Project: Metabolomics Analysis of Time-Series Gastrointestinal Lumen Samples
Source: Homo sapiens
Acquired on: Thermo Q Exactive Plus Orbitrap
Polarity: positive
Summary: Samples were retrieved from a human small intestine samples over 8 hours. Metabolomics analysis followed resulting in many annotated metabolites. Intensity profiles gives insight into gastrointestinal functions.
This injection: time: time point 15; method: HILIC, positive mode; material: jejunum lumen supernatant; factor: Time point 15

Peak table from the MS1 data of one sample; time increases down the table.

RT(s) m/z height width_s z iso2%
550 383.2051 2.7e5 4 1 -
550 118.0654 2.3e6 4 - -
550 218.1142 2.2e6 3 1 -
550 248.1249 1.9e6 3 1 -
550 291.0695 1.4e6 2 1 -
550 240.0963 9.2e5 3 - -
550 116.1073 9.1e5 5 - -
550 459.2938 3.6e5 3 - -
550 278.1356 3.3e5 4 - -
550 286.1141 2.5e5 3 - -
551 488.2265 3.1e5 4 1 -
551 260.1978 1.1e6 5 1 -
551 484.2528 8.9e5 3 1 -
551 267.1019 3.5e5 3 - -
552 509.1492 2.1e6 3 1 6
552 306.1604 5.2e5 3 - -
552 214.0355 4.8e5 3 - -
552 504.1939 3.4e5 2 - -
552 86.0966 2.4e5 4 - -
552 118.0867 2.0e6 4 - -
552 122.0968 8.7e5 48 - -
552 417.2468 3.4e5 5 1 -
553 90.0916 7.9e5 6 - -
553 214.1468 6.2e5 11 - -
553 100.1123 5.3e5 6 - -
554 471.2942 4.2e5 4 1 -
554 118.0865 2.2e6 7 - -
554 226.0804 1.1e6 3 1 -
554 206.1526 9.0e5 4 2 -
554 231.0987 8.0e5 5 - -
554 187.0718 6.6e5 3 - -
554 214.0308 5.4e5 3 - -
554 186.0879 5.0e5 3 - -
554 449.2625 3.1e5 3 2 -
555 207.0982 1.6e6 4 1 -
555 249.1089 8.8e5 3 1 -
555 88.1123 5.5e5 8 - -
555 278.1542 4.8e5 3 1 -
555 229.0804 4.3e5 3 - -
555 205.0826 1.4e6 5 - -
555 100.1123 6.1e5 45 - -
555 286.1645 3.6e5 3 2 -
555 552.1916 3.2e5 3 - -
555 301.1515 2.9e5 3 - -
555 372.1886 2.6e5 5 - -
556 571.3216 6.9e5 3 1 11
556 214.0359 4.4e5 2 - -
556 357.2507 2.5e6 4 1 2
556 274.1882 1.7e6 4 1 -
556 72.0810 1.9e6 6 - -
557 256.0912 6.1e5 2 - -
557 227.0646 4.4e5 5 - -
557 270.1073 3.9e5 2 - -
557 88.0759 2.6e6 7 - -
557 248.1248 2.0e6 3 1 -
557 77.0387 1.5e6 4 - -
557 234.1092 1.4e6 3 1 -
557 90.0916 8.4e5 4 - -
557 327.1286 4.0e5 2 - -
557 319.1409 3.3e5 4 - -
557 185.0540 2.9e5 2 - -
557 497.1488 2.5e5 2 - -
557 356.1938 2.5e5 5 - -
558 163.0718 1.1e6 3 - -
558 305.1464 6.8e5 4 1 -
558 239.1399 3.6e5 4 - -
558 320.1459 2.8e5 3 - -
558 255.1459 1.7e6 5 1 -
558 137.0640 1.3e6 1 - -
558 346.1732 1.3e6 3 1 -
559 97.0287 1.3e6 1 - -
559 175.1446 1.2e6 3 1 -
559 389.2405 3.5e5 3 - -
559 276.1199 1.7e6 3 1 -
559 204.0985 1.1e6 3 1 -
559 349.1727 3.4e5 3 - -
559 326.1833 2.9e5 3 - -
559 212.0927 2.8e5 42 - -
559 223.0755 2.8e5 3 - -
559 422.2409 2.5e5 3 - -
559 708.2685 2.4e5 2 - -
560 118.0865 2.5e6 3 - -
560 325.1138 2.3e6 3 1 -
560 550.2357 1.3e6 4 1 7
560 145.0500 1.3e6 3 - -
560 343.1245 1.1e6 2 1 -
560 641.2344 9.6e5 3 1 -
560 342.1404 7.3e5 3 1 92
560 562.3109 6.3e5 3 1 -
560 505.1777 6.2e5 3 1 -
560 407.2333 5.6e5 5 1 -
560 69.0337 5.3e5 3 - -
560 99.0443 5.1e5 2 - -
560 289.0926 5.1e5 3 - -
560 163.0605 4.5e5 2 - -
560 802.3435 3.5e5 3 2 -
560 109.0287 3.5e5 2 - -
560 180.0872 3.4e5 3 - -
560 375.2361 3.1e5 9 - -
560 287.1247 2.4e5 2 - -
